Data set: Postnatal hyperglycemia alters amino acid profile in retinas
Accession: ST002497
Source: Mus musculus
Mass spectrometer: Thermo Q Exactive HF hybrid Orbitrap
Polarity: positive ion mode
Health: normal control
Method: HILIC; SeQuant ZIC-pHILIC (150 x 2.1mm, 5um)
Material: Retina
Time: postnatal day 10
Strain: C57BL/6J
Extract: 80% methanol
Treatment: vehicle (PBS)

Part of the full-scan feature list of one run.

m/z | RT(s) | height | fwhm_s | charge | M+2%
256.1652 | 486 | 3.7e4 | 45 | - | -
367.1593 | 486 | 3.7e4 | 16 | - | -
85.0291 | 486 | 3.6e4 | 11 | - | -
279.2527 | 486 | 2.9e4 | 10 | - | -
156.0362 | 488 | 2.8e5 | 17 | - | -
151.0554 | 488 | 2.8e5 | 17 | - | -
191.0547 | 488 | 2.5e5 | 16 | - | -
416.1847 | 488 | 2.3e5 | 22 | 1 | -
170.0598 | 488 | 1.9e5 | 18 | - | -
176.1280 | 488 | 1.8e5 | 16 | - | -
155.0749 | 488 | 1.6e5 | 14 | - | -
361.1457 | 488 | 1.4e5 | 17 | - | -
139.0201 | 488 | 9.8e4 | 17 | - | -
228.0351 | 488 | 7.7e4 | 17 | - | -
475.1327 | 488 | 6.6e4 | 23 | - | -
160.0755 | 488 | 6.2e4 | 16 | - | -
206.0461 | 488 | 5.7e4 | 17 | - | -
91.0548 | 488 | 5.6e4 | 13 | - | -
164.0668 | 488 | 4.9e4 | 58 | - | -
117.0573 | 488 | 4.9e4 | 20 | - | -
246.1233 | 488 | 4.5e4 | 7 | - | -
111.0594 | 488 | 4.2e4 | 14 | - | -
375.0595 | 488 | 4.2e4 | 10 | - | -
679.2231 | 488 | 4.1e4 | 13 | - | -
150.5679 | 488 | 3.7e4 | 11 | - | -
227.0170 | 488 | 3.5e4 | 15 | - | -
138.0189 | 488 | 3.2e4 | 7 | - | -
269.1070 | 488 | 3.0e4 | 19 | - | -
157.0712 | 489 | 1.6e5 | 16 | - | -
170.9696 | 489 | 1.5e5 | 16 | - | -
200.1756 | 489 | 1.3e5 | 17 | - | -
218.1133 | 489 | 8.3e4 | 13 | - | -
228.0975 | 489 | 8.3e4 | 15 | - | -
601.3342 | 489 | 5.4e4 | 16 | - | -
161.0920 | 489 | 5.2e4 | 17 | - | -
119.0687 | 489 | 5.2e4 | 7 | - | -
460.1485 | 489 | 4.7e4 | 27 | - | -
327.1659 | 489 | 4.3e4 | 14 | - | -
194.1174 | 489 | 4.0e4 | 23 | - | -
143.0336 | 489 | 3.7e4 | 14 | - | -
332.1635 | 489 | 3.6e4 | 26 | - | -
283.1260 | 489 | 3.5e4 | 15 | - | -
317.1104 | 489 | 3.4e4 | 9 | - | -
360.1615 | 489 | 3.0e4 | 13 | - | -
261.1440 | 490 | 1.6e5 | 14 | - | -
194.0843 | 490 | 1.0e5 | 51 | - | -
391.1264 | 490 | 8.2e4 | 14 | - | -
248.0948 | 490 | 5.6e4 | 11 | - | -
139.0806 | 490 | 5.2e4 | 7 | - | -
143.0341 | 490 | 4.5e4 | 8 | - | -
174.1123 | 490 | 4.0e4 | 26 | - | -
209.0183 | 492 | 2.2e5 | 17 | - | -
188.0244 | 492 | 1.9e5 | 8 | - | -
295.1285 | 492 | 1.5e5 | 17 | - | -
212.0384 | 492 | 9.2e4 | 40 | - | -
257.1240 | 492 | 4.0e4 | 15 | - | -
150.0943 | 492 | 3.4e4 | 7 | - | -
154.0262 | 492 | 3.4e4 | 16 | - | -
159.0650 | 492 | 3.3e4 | 16 | - | -
83.0473 | 492 | 3.0e4 | 82 | - | -
138.0254 | 493 | 4.0e4 | 16 | - | -
236.1126 | 493 | 3.2e4 | 62 | - | -
286.9954 | 493 | 2.9e4 | 13 | - | -
448.1825 | 494 | 8.7e4 | 11 | 1 | -
231.0003 | 494 | 7.9e4 | 15 | - | -
184.0715 | 494 | 2.9e4 | 7 | - | -
113.0002 | 496 | 1.8e5 | 14 | - | -
150.0261 | 496 | 1.5e5 | 4 | - | -
100.0511 | 496 | 1.2e5 | 12 | - | -
470.1645 | 496 | 4.6e4 | 11 | - | -
234.0145 | 496 | 3.7e4 | 11 | - | -
492.1470 | 496 | 3.2e4 | 9 | - | -
174.1488 | 497 | 2.5e5 | 22 | - | -
120.0659 | 497 | 1.2e5 | 19 | - | -
227.1135 | 497 | 1.1e5 | 18 | - | -
275.1596 | 497 | 5.8e4 | 21 | - | -
244.1601 | 497 | 5.1e4 | 19 | - | -
289.0532 | 497 | 5.1e4 | 11 | - | -
481.1524 | 497 | 3.0e4 | 15 | - | -
201.0521 | 498 | 5.9e4 | 15 | - | -
191.1025 | 498 | 4.0e4 | 16 | - | -
111.0558 | 500 | 2.2e5 | 18 | - | -
477.1627 | 500 | 2.1e5 | 16 | 1 | -
455.1806 | 500 | 8.2e4 | 17 | - | -
112.0720 | 500 | 7.2e4 | 17 | - | -
199.0634 | 500 | 4.8e4 | 14 | - | -
246.1577 | 500 | 4.2e4 | 18 | - | -
367.1433 | 500 | 3.4e4 | 19 | - | -
157.0248 | 500 | 3.3e4 | 15 | - | -
223.0337 | 500 | 3.3e4 | 14 | - | -
120.1022 | 501 | 3.3e5 | 14 | 1 | -
509.1604 | 501 | 3.2e5 | 14 | 1 | -
194.0481 | 501 | 2.9e5 | 25 | 1 | -
282.0484 | 501 | 1.8e5 | 15 | 1 | -
173.0420 | 501 | 7.5e4 | 15 | - | -
244.1624 | 501 | 6.6e4 | 15 | - | -
216.0298 | 501 | 4.5e4 | 19 | - | -
180.0443 | 501 | 3.2e4 | 70 | - | -
233.9145 | 502 | 8.0e4 | 56 | - | -
157.0971 | 502 | 2.9e4 | 11 | - | -
113.0480 | 504 | 5.7e4 | 16 | - | -
222.0971 | 504 | 5.1e4 | 21 | - | -
348.0663 | 504 | 3.6e4 | 14 | - | -
192.0500 | 505 | 1.4e5 | 40 | - | -
288.0564 | 505 | 1.1e5 | 14 | - | -
162.9842 | 505 | 4.3e4 | 83 | - | -
175.0226 | 505 | 3.2e4 | 15 | - | -
114.0917 | 506 | 2.3e5 | 161 | - | -
282.0830 | 506 | 8.0e4 | 15 | - | -
180.0064 | 506 | 3.8e4 | 14 | - | -
112.0294 | 508 | 7.0e4 | 11 | - | -
244.0234 | 508 | 6.2e4 | 11 | - | -
168.9459 | 509 | 4.4e4 | 33 | - | -
417.1241 | 511 | 2.6e5 | 11 | 1 | -
224.1126 | 511 | 1.1e5 | 25 | 1 | -
104.0517 | 511 | 8.1e4 | 7 | - | -
127.1232 | 511 | 7.3e4 | 18 | - | -
205.1180 | 511 | 4.1e4 | 15 | - | -
210.0607 | 511 | 3.9e4 | 42 | - | -
173.1286 | 511 | 3.4e4 | 14 | - | -
147.9837 | 511 | 3.2e4 | 61 | - | -
245.0766 | 512 | 1.2e5 | 17 | 1 | -
187.0575 | 512 | 6.6e4 | 24 | - | -
289.0404 | 512 | 5.9e4 | 17 | - | -
213.0948 | 512 | 5.3e4 | 19 | - | -
195.0650 | 512 | 4.8e4 | 15 | - | -
144.9274 | 512 | 2.9e4 | 30 | - | -
126.0664 | 513 | 3.1e4 | 13 | - | -
173.9978 | 515 | 7.0e4 | 17 | - | -
104.0519 | 516 | 3.6e5 | 6 | - | -
217.0681 | 516 | 3.0e5 | 18 | 1 | -
158.0447 | 516 | 1.6e5 | 14 | - | -
104.0894 | 516 | 1.4e5 | 7 | - | -
175.0356 | 516 | 1.3e5 | 19 | - | -
179.0483 | 516 | 9.1e4 | 25 | - | -
197.0531 | 516 | 9.0e4 | 14 | - | -
238.0741 | 516 | 7.5e4 | 15 | - | -
104.0905 | 518 | 3.1e5 | 7 | - | -
152.0899 | 518 | 2.7e5 | 8 | 1 | -
156.0766 | 518 | 1.0e5 | 48 | - | -
174.0793 | 518 | 9.6e4 | 8 | - | -
81.0454 | 518 | 8.6e4 | 19 | - | -
786.1650 | 518 | 7.7e4 | 14 | 1 | -
153.0406 | 518 | 7.3e4 | 22 | - | -
218.0023 | 518 | 5.2e4 | 16 | - | -
356.1461 | 518 | 4.9e4 | 18 | - | -
188.1279 | 518 | 4.8e4 | 18 | - | -
97.9919 | 518 | 4.0e4 | 63 | - | -
191.0156 | 518 | 3.7e4 | 22 | - | -
418.1080 | 518 | 3.5e4 | 12 | - | -
216.0976 | 518 | 3.4e4 | 14 | - | -
212.1123 | 519 | 3.0e4 | 12 | - | -
303.1058 | 521 | 3.3e5 | 12 | 1 | -
255.1196 | 521 | 3.0e5 | 18 | 1 | 26
215.0649 | 521 | 2.8e5 | 19 | 1 | -
197.1143 | 521 | 1.4e5 | 16 | - | -
105.0680 | 521 | 9.6e4 | 8 | - | -
135.0302 | 521 | 8.7e4 | 18 | - | -
174.9976 | 521 | 7.9e4 | 18 | - | -
627.1870 | 521 | 6.4e4 | 9 | - | -
385.1262 | 521 | 6.0e4 | 22 | - | -
110.0354 | 521 | 4.3e4 | 17 | - | -
236.9978 | 521 | 4.1e4 | 18 | - | -
98.9848 | 521 | 3.4e4 | 14 | - | -
196.9795 | 521 | 3.0e4 | 11 | - | -
155.0102 | 522 | 2.0e5 | 14 | - | -
196.0204 | 522 | 1.8e5 | 18 | 1 | -
217.1180 | 522 | 1.8e5 | 19 | - | -
203.1389 | 522 | 7.0e4 | 15 | - | -
326.0848 | 522 | 5.9e4 | 14 | - | -
299.1459 | 522 | 5.1e4 | 14 | - | -
341.0618 | 522 | 5.0e4 | 14 | - | -
74.0244 | 522 | 4.8e4 | 17 | - | -
244.1111 | 522 | 4.8e4 | 15 | - | -
99.0559 | 522 | 4.7e4 | 48 | - | -
152.0231 | 523 | 2.0e5 | 5 | 1 | -
196.0966 | 523 | 5.9e4 | 15 | - | -
192.0104 | 523 | 4.2e4 | 21 | - | -
130.0589 | 524 | 1.3e5 | 12 | - | -
130.1123 | 524 | 1.2e5 | 5 | - | -
176.9921 | 524 | 6.5e4 | 14 | - | -
118.0629 | 524 | 6.4e4 | 10 | - | -
281.1353 | 526 | 3.3e5 | 11 | 1 | -
198.9739 | 526 | 7.6e4 | 14 | - | -
203.1023 | 526 | 5.3e4 | 14 | - | -
129.1024 | 527 | 2.7e5 | 15 | 1 | -
269.1353 | 527 | 2.5e5 | 11 | 1 | -
204.0865 | 527 | 9.0e4 | 49 | - | -
174.0806 | 527 | 7.4e4 | 11 | - | -
429.2456 | 527 | 3.9e4 | 18 | - | -
104.0520 | 529 | 3.1e5 | 10 | - | -
130.1131 | 529 | 2.6e5 | 15 | - | -
104.0131 | 529 | 4.7e4 | 15 | - | -
275.1490 | 529 | 4.3e4 | 11 | - | -
257.0740 | 530 | 1.6e5 | 15 | 1 | -
202.0423 | 530 | 8.8e4 | 19 | - | -
341.1738 | 530 | 8.7e4 | 11 | - | -
174.0497 | 530 | 7.7e4 | 10 | - | -
106.9720 | 530 | 3.6e4 | 39 | - | -
216.1227 | 530 | 3.4e4 | 16 | - | -
186.0759 | 530 | 3.4e4 | 38 | - | -
457.1301 | 531 | 2.1e5 | 14 | 1 | -
244.0789 | 531 | 1.2e5 | 31 | - | -
188.0540 | 531 | 6.9e4 | 15 | - | -
131.0834 | 531 | 5.8e4 | 15 | - | -
268.0140 | 531 | 3.1e4 | 13 | - | -
118.1084 | 533 | 1.9e5 | 8 | - | -
144.1018 | 533 | 3.5e4 | 16 | - | -
176.1279 | 534 | 2.5e5 | 16 | 1 | -
72.0927 | 534 | 1.1e5 | 14 | - | -
301.1108 | 534 | 6.8e4 | 11 | - | -
134.0811 | 534 | 6.5e4 | 14 | - | -
196.0633 | 534 | 5.1e4 | 16 | - | -
413.1778 | 534 | 4.8e4 | 12 | - | -
227.1135 | 534 | 4.1e4 | 15 | - | -
261.1442 | 534 | 3.6e4 | 19 | - | -
232.0425 | 534 | 2.9e4 | 29 | - | -
124.1249 | 536 | 1.6e5 | 12 | - | -
113.0350 | 536 | 1.1e5 | 13 | - | -
270.1444 | 536 | 1.0e5 | 19 | 1 | -
310.1141 | 536 | 9.5e4 | 14 | - | -
170.1318 | 536 | 8.5e4 | 11 | - | -
329.1737 | 536 | 7.9e4 | 13 | - | -
206.1023 | 536 | 4.9e4 | 16 | - | -
122.0935 | 536 | 4.5e4 | 9 | - | -
288.2026 | 536 | 4.4e4 | 16 | - | -
168.0636 | 536 | 4.4e4 | 12 | - | -
240.1086 | 536 | 3.8e4 | 16 | - | -
339.3448 | 536 | 3.4e4 | 72 | - | -
373.1376 | 536 | 3.3e4 | 12 | - | -
233.9869 | 536 | 3.1e4 | 14 | - | -
242.0689 | 536 | 3.0e4 | 16 | - | -
162.0499 | 537 | 2.9e5 | 15 | - | -
159.1126 | 537 | 2.6e5 | 12 | 1 | -
119.0834 | 537 | 1.9e5 | 15 | - | -
212.0397 | 537 | 8.6e4 | 14 | - | -
140.0681 | 537 | 6.1e4 | 15 | - | -
165.1264 | 537 | 5.5e4 | 12 | - | -
96.0813 | 538 | 8.2e4 | 13 | - | -
356.2177 | 538 | 5.5e4 | 11 | - | -
109.0765 | 538 | 4.3e4 | 20 | - | -
177.0869 | 538 | 3.4e4 | 16 | - | -
76.0885 | 538 | 2.9e4 | 16 | - | -
285.0955 | 540 | 1.2e5 | 21 | - | -
171.0893 | 540 | 6.8e4 | 16 | - | -
306.1772 | 540 | 4.9e4 | 19 | - | -
215.0940 | 540 | 2.9e4 | 18 | - | -
293.1353 | 540 | 2.9e4 | 11 | - | -
124.0748 | 541 | 1.5e5 | 13 | - | -
72.0703 | 541 | 1.3e5 | 15 | - | -
72.0924 | 541 | 1.3e5 | 12 | - | -
310.1757 | 542 | 2.4e5 | 16 | 1 | -
307.0776 | 542 | 1.3e5 | 18 | - | -
170.0517 | 542 | 8.4e4 | 16 | - | -
192.1227 | 542 | 6.8e4 | 19 | - | -
212.0378 | 542 | 6.0e4 | 15 | - | -
174.1598 | 542 | 4.8e4 | 21 | - | -
152.0900 | 542 | 4.7e4 | 16 | - | -
324.0526 | 542 | 4.0e4 | 26 | - | -
146.0810 | 542 | 3.1e4 | 8 | - | -
328.0624 | 544 | 2.5e5 | 18 | 1 | -
347.1070 | 544 | 2.2e5 | 19 | 1 | -
517.1688 | 544 | 1.4e5 | 21 | - | -
164.0737 | 544 | 1.3e5 | 14 | - | -
567.1907 | 544 | 1.1e5 | 12 | - | -
192.0740 | 544 | 1.1e5 | 30 | - | -
323.0577 | 544 | 9.1e4 | 19 | - | -
147.0473 | 544 | 9.0e4 | 12 | - | -
187.1073 | 544 | 6.5e4 | 16 | - | -
611.1545 | 544 | 5.5e4 | 11 | - | -
273.1076 | 544 | 4.4e4 | 18 | - | -
103.0329 | 544 | 3.5e4 | 16 | - | -
118.0636 | 545 | 2.6e5 | 7 | - | -
90.0555 | 545 | 1.4e5 | 13 | - | -
876.3179 | 545 | 4.2e4 | 8 | - | -
234.9822 | 545 | 3.6e4 | 81 | - | -
279.0930 | 545 | 3.5e4 | 29 | - | -
116.0020 | 546 | 3.0e5 | 9 | - | -
115.0507 | 546 | 2.4e5 | 15 | - | -
224.0584 | 546 | 6.6e4 | 28 | - | -
284.0133 | 546 | 6.4e4 | 18 | - | -
347.0945 | 546 | 3.9e4 | 16 | - | -
445.1646 | 546 | 3.8e4 | 34 | - | -
213.0941 | 546 | 3.4e4 | 22 | - | -
475.1657 | 546 | 3.2e4 | 13 | - | -
399.1620 | 548 | 3.7e5 | 14 | 1 | -
215.1386 | 548 | 1.4e5 | 43 | - | -
200.0266 | 548 | 7.8e4 | 7 | - | -
155.0425 | 548 | 7.7e4 | 14 | - | -
405.1758 | 548 | 6.1e4 | 14 | - | -
279.1005 | 549 | 2.9e5 | 14 | - | -
421.1441 | 549 | 9.5e4 | 8 | - | -
126.0662 | 549 | 5.5e4 | 9 | - | -
123.0404 | 549 | 5.3e4 | 23 | - | -
628.3203 | 549 | 5.0e4 | 10 | - | -
75.1005 | 549 | 4.2e4 | 86 | - | -
238.0990 | 549 | 3.0e4 | 22 | - | -
297.0794 | 550 | 8.5e4 | 11 | - | -
301.0826 | 550 | 8.4e4 | 13 | - | -
221.0169 | 550 | 6.2e4 | 20 | - | -
112.0510 | 550 | 5.9e4 | 8 | - | -
371.1222 | 550 | 3.9e4 | 10 | - | -
160.0342 | 552 | 3.5e5 | 16 | - | -
194.0476 | 552 | 1.1e5 | 14 | - | -
333.1719 | 552 | 7.0e4 | 19 | - | -
354.2019 | 552 | 3.0e4 | 21 | - | -
203.1387 | 553 | 3.8e5 | 17 | - | -
121.0877 | 553 | 2.9e5 | 18 | - | -
112.0874 | 553 | 7.1e4 | 97 | - | -
245.1606 | 553 | 5.7e4 | 11 | - | -
461.6154 | 553 | 5.5e4 | 24 | - | -
80.0501 | 553 | 4.3e4 | 26 | - | -
71.0629 | 553 | 3.6e4 | 17 | - | -
78.2666 | 553 | 3.3e4 | 24 | - | -
243.1615 | 553 | 3.1e4 | 14 | - | -
69.8116 | 553 | 3.0e4 | 19 | - | -
219.0186 | 555 | 1.7e5 | 11 | - | -
253.1154 | 555 | 1.3e5 | 11 | - | -
144.0662 | 555 | 8.8e4 | 14 | - | -
246.0945 | 555 | 7.5e4 | 17 | - | -
628.3120 | 555 | 6.5e4 | 21 | - | -
115.7267 | 555 | 6.3e4 | 11 | - | -
275.0974 | 555 | 4.4e4 | 10 | - | -
228.2320 | 555 | 4.3e4 | 38 | - | -
237.1473 | 556 | 3.5e5 | 13 | - | -
115.9807 | 556 | 2.0e5 | 11 | - | -
98.0606 | 556 | 6.9e4 | 15 | - | -
353.4217 | 556 | 5.5e4 | 11 | - | -
226.1913 | 556 | 5.0e4 | 21 | - | -
363.0898 | 556 | 5.0e4 | 11 | - | -
904.7840 | 556 | 4.3e4 | 27 | - | -
117.0964 | 558 | 2.2e5 | 14 | - | -
115.7279 | 558 | 1.0e5 | 17 | - | -
116.4152 | 558 | 9.7e4 | 17 | - | -
152.0704 | 558 | 8.3e4 | 10 | - | -
122.1333 | 558 | 8.0e4 | 16 | - | -
224.1126 | 558 | 7.8e4 | 12 | - | -
112.0510 | 558 | 6.6e4 | 6 | - | -
341.1081 | 558 | 4.4e4 | 10 | - | -
74.0729 | 558 | 3.6e4 | 13 | - | -
158.0923 | 559 | 2.3e5 | 14 | - | -
703.8370 | 559 | 2.2e5 | 19 | 2 | -
244.0942 | 559 | 1.7e5 | 17 | - | -
70.0763 | 559 | 1.5e5 | 17 | - | -
115.7255 | 559 | 1.2e5 | 17 | - | -
116.4176 | 559 | 1.2e5 | 9 | - | -
712.3505 | 559 | 6.6e4 | 14 | - | -
113.1078 | 559 | 4.9e4 | 13 | - | -
218.1537 | 559 | 3.7e4 | 34 | - | -
227.0789 | 559 | 3.6e4 | 9 | - | -
202.2274 | 559 | 3.0e4 | 19 | - | -
211.1050 | 560 | 3.3e5 | 13 | - | -
319.1261 | 560 | 5.8e4 | 7 | - | -
258.1081 | 562 | 3.2e5 | 20 | 1 | -
126.0664 | 562 | 1.3e5 | 19 | - | -
297.1443 | 562 | 9.0e4 | 12 | - | -
544.1639 | 562 | 6.5e4 | 7 | - | -
97.0766 | 562 | 4.5e4 | 69 | - | -
230.1131 | 562 | 3.5e4 | 14 | - | -
286.6011 | 562 | 3.5e4 | 11 | - | -
290.1595 | 562 | 3.4e4 | 9 | - | -
703.3357 | 563 | 3.0e5 | 22 | 1 | -
190.1070 | 563 | 1.9e5 | 21 | - | -
711.8487 | 563 | 9.6e4 | 20 | - | -
437.1328 | 563 | 9.1e4 | 20 | - | -
191.1110 | 563 | 6.2e4 | 12 | - | -
226.0795 | 563 | 5.6e4 | 11 | - | -
109.0764 | 563 | 5.3e4 | 13 | - | -
632.1566 | 563 | 5.1e4 | 20 | - | -
385.2190 | 563 | 3.1e4 | 16 | - | -
126.1027 | 565 | 7.3e4 | 11 | - | -
212.0380 | 565 | 6.8e4 | 18 | - | -
220.0367 | 565 | 6.4e4 | 16 | - | -
284.1350 | 565 | 5.3e4 | 23 | - | -
171.0893 | 566 | 1.2e5 | 12 | - | -
105.0428 | 566 | 1.1e5 | 60 | - | -
163.0534 | 566 | 9.1e4 | 42 | - | -
192.0593 | 566 | 8.3e4 | 14 | - | -
96.0687 | 566 | 6.6e4 | 13 | - | -
144.0961 | 566 | 5.0e4 | 10 | - | -
202.1799 | 566 | 4.9e4 | 17 | - | -
182.2583 | 566 | 4.0e4 | 10 | - | -
123.0194 | 566 | 3.8e4 | 8 | - | -
83.0472 | 566 | 3.1e4 | 14 | - | -
241.1154 | 566 | 3.0e4 | 12 | - | -
223.1074 | 568 | 3.1e5 | 10 | - | -
121.0650 | 568 | 2.1e5 | 16 | - | -
170.1331 | 568 | 1.3e5 | 9 | - | -
127.0761 | 568 | 1.1e5 | 13 | - | -
137.0596 | 568 | 1.0e5 | 12 | - | -
429.1006 | 568 | 1.0e5 | 20 | 1 | -
260.0582 | 568 | 9.9e4 | 14 | - | -
103.0547 | 568 | 8.4e4 | 13 | - | -
212.1503 | 568 | 8.4e4 | 20 | - | -
206.0810 | 568 | 8.0e4 | 13 | - | -
107.0494 | 568 | 5.9e4 | 16 | - | -
407.1187 | 568 | 4.7e4 | 13 | - | -
160.1080 | 568 | 4.3e4 | 7 | - | -
130.0676 | 569 | 2.8e5 | 13 | - | -
213.1230 | 569 | 2.0e5 | 115 | - | -
